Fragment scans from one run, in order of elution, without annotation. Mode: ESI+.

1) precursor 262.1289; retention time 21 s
262.128[639]
218.065[911]
217.988[136]
216.033[443]
193.988[999]
175.977[319]
165.993[210]
157.966[110]
147.982[94]
147.056[97]
136.076[486]
131.987[181]
116.071[115]
113.977[157]
90.948[95]
85.029[814]
70.066[282]
60.082[163]

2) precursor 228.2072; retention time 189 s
214.983[450]
181.951[802]
163.941[999]
105.935[425]
95.072[405]

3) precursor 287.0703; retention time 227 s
264.054[50]
259.049[432]
241.038[999]
223.028[111]
56.966[55]

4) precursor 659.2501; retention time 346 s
497.198[207]
479.187[999]
343.195[208]
228.979[126]
210.968[124]
172.953[67]
154.942[56]

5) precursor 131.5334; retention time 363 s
122.020[41]
115.964[174]
97.010[428]
88.005[999]

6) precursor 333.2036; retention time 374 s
333.204[999]
315.193[287]
201.798[61]
81.071[69]

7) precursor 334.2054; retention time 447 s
334.205[60]
329.200[102]
311.190[999]
293.179[463]
56.966[44]

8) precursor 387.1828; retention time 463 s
387.183[629]
239.058[186]
225.042[125]
213.042[156]
211.026[125]
203.021[310]
201.007[119]
199.027[233]
189.006[999]
185.011[286]
174.990[721]
170.995[292]
169.016[164]
157.015[133]
155.000[169]
143.001[132]
140.985[189]
131.000[179]

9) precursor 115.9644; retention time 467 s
115.964[283]
110.959[112]
92.949[659]
74.938[999]
72.029[59]
57.936[85]

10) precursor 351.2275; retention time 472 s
351.226[999]
293.136[81]
184.074[86]
123.042[76]
66.943[43]

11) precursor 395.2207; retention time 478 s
349.189[507]
331.178[999]
313.167[486]
203.021[220]
199.027[153]
189.006[704]
187.027[226]
185.011[216]
181.052[164]
177.006[373]
174.990[690]
173.011[566]
170.995[198]
158.995[315]
145.016[219]
131.000[197]
116.985[216]
116.972[340]

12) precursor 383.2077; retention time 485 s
383.206[185]
342.182[921]
340.165[373]
338.149[173]
206.020[445]
205.017[558]
202.024[305]
201.022[326]
198.066[158]
192.003[624]
191.001[999]
188.009[457]
187.006[583]
183.048[189]
177.988[332]
176.986[516]
172.991[260]
132.996[249]

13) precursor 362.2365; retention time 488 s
362.237[68]
357.234[48]
339.221[999]
321.210[664]
56.966[57]

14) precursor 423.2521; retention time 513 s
377.218[419]
359.209[717]
341.199[462]
203.021[277]
199.027[190]
195.068[202]
191.021[247]
189.006[999]
187.027[279]
185.011[202]
177.006[360]
174.990[768]
173.011[457]
170.995[194]
158.995[270]
145.016[230]
116.985[213]
116.972[328]

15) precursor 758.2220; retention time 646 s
429.090[81]
415.038[91]
359.029[357]
355.072[133]
344.977[136]
299.062[999]
285.010[103]
283.030[55]
281.052[116]
239.095[245]
225.043[230]
221.085[98]
167.056[490]
149.045[147]
91.058[598]
73.048[217]

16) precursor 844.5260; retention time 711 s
264.269[454]
252.267[69]
184.073[332]
162.956[776]
86.097[999]
71.074[116]
61.056[63]

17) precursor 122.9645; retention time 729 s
118.035[84]
113.964[93]
108.959[77]
100.025[231]
99.949[50]
90.948[295]
88.024[399]
79.019[999]
72.938[516]
70.013[247]
56.966[345]
55.935[53]

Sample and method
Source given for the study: Mus musculus
Acquired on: Q Exactive
Preparation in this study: Serum extracted with No Phree kit; C18 reversed-phase UHPLC on Thermo Q Exactive, positive polarity LC-MS/MS.
Sample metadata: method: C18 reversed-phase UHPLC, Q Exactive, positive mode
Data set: Lab Serum Samples - No Phree Kit 020520
Accession: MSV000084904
